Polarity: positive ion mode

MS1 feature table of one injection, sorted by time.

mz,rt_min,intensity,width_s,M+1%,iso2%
326.868,17.12,3.8e1,7,-,-
355.273,17.12,3.7e1,6,-,-
478.416,17.12,2.8e1,4,-,-
565.524,17.12,8.7e1,32,-,-
631.569,17.12,7.6e1,7,-,-
656.578,17.12,7.2e1,7,-,-
570.566,17.12,5.5e1,6,-,-
494.444,17.12,4.8e1,4,-,-
691.667,17.12,4.8e1,6,-,-
838.807,17.12,4.6e1,4,-,-
726.668,17.12,4.5e1,4,-,-
599.492,17.12,4.3e1,7,-,-
544.465,17.12,4.1e1,2,-,-
484.475,17.12,3.9e1,3,-,-
521.465,17.12,3.7e1,6,-,-
492.441,17.12,3.4e1,6,-,-
157.076,17.12,2.1e1,6,-,-
472.482,17.12,1.8e1,6,-,-
677.644,17.13,6.9e1,10,-,-
706.686,17.13,6.4e1,12,-,-
627.542,17.13,5.4e1,4,-,-
521.458,17.13,4.4e1,8,-,-
401.923,17.13,3.2e1,6,-,-
513.489,17.13,3.1e1,3,-,-
551.509,17.14,8.4e1,8,-,-
589.527,17.14,7.1e1,11,-,-
498.885,17.14,7.0e1,5,-,-
587.500,17.14,6.7e1,5,-,-
496.465,17.14,5.8e1,7,-,-
441.301,17.14,5.2e1,5,-,-
653.649,17.14,4.9e1,5,-,-
598.599,17.14,4.6e1,4,-,-
557.447,17.14,3.4e1,2,-,-
419.298,17.14,2.9e1,4,-,-
530.831,17.14,2.9e1,6,-,-
809.831,17.14,2.5e1,3,-,-
477.393,17.14,1.9e1,4,-,-
136.018,17.14,1.9e1,6,-,-
534.484,17.15,8.7e1,11,56,-
553.529,17.15,8.2e1,12,-,-
575.510,17.15,7.8e1,6,-,-
700.641,17.15,5.9e1,7,-,-
556.557,17.15,5.1e1,4,-,-
728.690,17.15,4.8e1,7,-,-
760.713,17.15,3.6e1,4,-,-
570.451,17.15,3.2e1,7,-,-
495.453,17.15,3.0e1,10,-,-
490.413,17.15,2.6e1,5,-,-
102.089,17.15,1.9e1,3,-,-
615.538,17.16,6.1e1,11,-,-
629.544,17.16,6.1e1,3,-,-
569.557,17.16,5.6e1,14,-,-
657.590,17.16,5.4e1,5,-,-
696.622,17.16,4.8e1,3,-,-
469.908,17.16,4.4e1,7,-,-
639.522,17.16,3.0e1,8,-,-
529.419,17.16,2.7e1,4,-,-
725.662,17.16,2.4e1,4,-,-
473.355,17.16,2.4e1,3,-,-
313.226,17.16,2.2e1,11,-,-
327.236,17.16,1.8e1,7,-,-
520.470,17.17,6.9e1,28,-,-
597.583,17.17,6.3e1,5,-,-
406.315,17.17,5.6e1,6,-,-
570.576,17.17,5.0e1,6,-,-
518.458,17.17,4.7e1,10,-,-
612.616,17.17,4.6e1,7,-,-
712.647,17.17,4.3e1,12,-,-
545.463,17.17,4.1e1,6,-,-
672.618,17.17,8.2e1,12,-,-
623.599,17.17,7.9e1,9,-,-
567.549,17.17,7.4e1,5,-,-
558.475,17.17,4.7e1,7,-,-
541.540,17.17,4.2e1,10,-,-
726.649,17.17,4.2e1,3,-,-
149.930,17.17,2.0e1,5,-,-
565.535,17.18,7.1e1,6,-,-
508.462,17.18,6.2e1,4,-,-
484.465,17.18,5.1e1,11,-,-
838.793,17.18,4.5e1,5,-,-
480.436,17.18,4.3e1,9,-,-
103.955,17.18,2.5e1,26,-,-
440.407,17.18,2.1e1,4,-,-
589.521,17.19,8.0e1,6,-,-
617.551,17.19,7.3e1,12,-,-
704.665,17.19,7.1e1,3,-,-
681.458,17.19,5.3e1,6,-,-
533.465,17.19,4.5e1,12,-,-
500.500,17.19,3.8e1,8,-,-
537.885,17.19,2.5e1,4,-,-
611.494,17.19,2.2e1,4,-,-
617.545,17.20,8.9e1,6,-,-
721.560,17.20,6.4e1,6,-,-
575.499,17.20,6.2e1,5,-,-
583.577,17.20,6.0e1,14,-,-
731.478,17.20,4.5e1,5,-,-
530.456,17.20,3.7e1,3,-,-
774.524,17.20,2.1e1,4,-,-
102.124,17.20,2.0e1,8,-,-
736.514,17.21,6.5e1,4,-,-
651.632,17.21,6.5e1,6,-,-
748.513,17.21,5.1e1,4,-,-
1347.832,17.21,4.7e1,5,99,-
1083.746,17.21,4.2e1,5,106,-
146.975,17.21,4.1e1,13,-,-
571.472,17.22,4.6e1,3,-,-
484.473,17.22,4.2e1,8,-,-
722.731,17.22,3.5e1,5,-,-
938.726,17.22,2.4e1,8,-,-
666.660,17.23,9.0e1,5,-,-
413.261,17.23,8.7e1,9,-,-
672.624,17.23,8.1e1,4,-,-
688.654,17.23,8.1e1,2,-,-
512.498,17.23,7.1e1,19,-,-
753.408,17.23,6.9e1,6,-,-
601.521,17.23,5.9e1,8,-,-
665.438,17.23,5.7e1,4,-,-
702.834,17.23,5.6e1,7,-,-
777.502,17.23,5.2e1,7,-,-
754.400,17.23,3.3e1,5,-,-
603.541,17.23,7.6e1,15,-,-
671.588,17.23,5.4e1,4,-,-
547.474,17.23,5.3e1,8,-,-
694.690,17.23,5.1e1,5,-,-
492.438,17.23,3.8e1,4,-,-
756.676,17.23,2.7e1,3,-,-
678.662,17.24,8.8e1,7,-,-
560.497,17.24,7.4e1,9,-,-
628.550,17.24,7.1e1,4,-,-
728.670,17.24,6.4e1,4,-,-
498.488,17.24,5.4e1,7,-,-
748.749,17.24,3.0e1,6,-,-
773.763,17.24,2.1e1,7,-,-
557.572,17.24,1.8e1,5,-,-
628.559,17.25,8.0e1,14,-,-
643.570,17.25,7.4e1,9,-,-
441.293,17.25,5.6e1,7,-,-
532.473,17.25,5.0e1,5,-,-
544.467,17.25,4.4e1,8,-,-
639.638,17.25,4.2e1,5,-,-
619.414,17.25,2.9e1,8,-,-
605.865,17.25,2.8e1,6,-,-
760.744,17.25,2.3e1,4,-,-
476.404,17.25,2.0e1,5,-,-
692.670,17.26,8.4e1,10,-,-
551.510,17.26,7.2e1,3,-,-
547.485,17.26,5.4e1,5,-,-
701.650,17.26,4.3e1,12,-,-
102.085,17.26,2.5e1,6,-,-
503.402,17.26,2.2e1,10,-,-
656.584,17.27,6.8e1,3,-,-
584.589,17.27,6.2e1,12,-,-
523.483,17.27,5.0e1,13,-,-
703.651,17.27,4.4e1,4,-,-
669.576,17.27,4.2e1,4,-,-
497.467,17.27,3.3e1,14,-,-
341.253,17.27,3.0e1,7,-,-
468.435,17.27,2.9e1,3,-,-
647.602,17.28,8.8e1,29,-,-
687.627,17.28,5.5e1,3,-,-
535.484,17.28,5.2e1,8,-,-
705.648,17.28,4.7e1,5,-,-
542.540,17.28,4.3e1,10,-,-
712.631,17.28,4.1e1,3,-,-
470.464,17.28,2.9e1,5,-,-
103.954,17.28,2.1e1,5,-,-
524.505,17.28,8.6e1,6,-,-
600.527,17.28,7.5e1,25,-,-
498.892,17.28,6.9e1,8,-,-
696.620,17.28,6.0e1,4,-,-
714.660,17.28,5.2e1,2,-,-
146.979,17.28,4.9e1,9,-,-
355.267,17.28,4.6e1,5,-,-
693.685,17.28,3.5e1,12,-,-
597.493,17.28,3.2e1,4,-,-
711.621,17.28,2.7e1,4,-,-
642.566,17.29,6.7e1,4,-,-
496.469,17.29,6.5e1,6,-,-
677.655,17.29,5.8e1,3,-,-
741.853,17.29,2.8e1,6,-,-
490.414,17.29,2.4e1,4,-,-
357.251,17.29,1.8e1,5,-,-
629.546,17.30,6.6e1,6,-,-
570.468,17.30,5.0e1,4,-,-
571.464,17.30,4.9e1,4,-,-
558.477,17.30,4.9e1,5,-,-
556.560,17.30,4.7e1,6,-,-
684.186,17.30,3.2e1,7,-,-
569.455,17.30,2.6e1,3,-,-
522.485,17.31,8.9e1,29,-,-
663.630,17.31,8.1e1,13,-,-
591.540,17.31,8.0e1,12,-,-
532.464,17.31,5.5e1,3,-,-
687.647,17.31,5.0e1,4,-,-
511.481,17.31,3.9e1,5,-,-
530.451,17.31,3.8e1,7,-,-
444.333,17.31,2.6e1,4,-,-
499.486,17.31,2.2e1,3,-,-
399.304,17.32,9.0e1,11,-,-
686.631,17.32,8.4e1,35,-,-
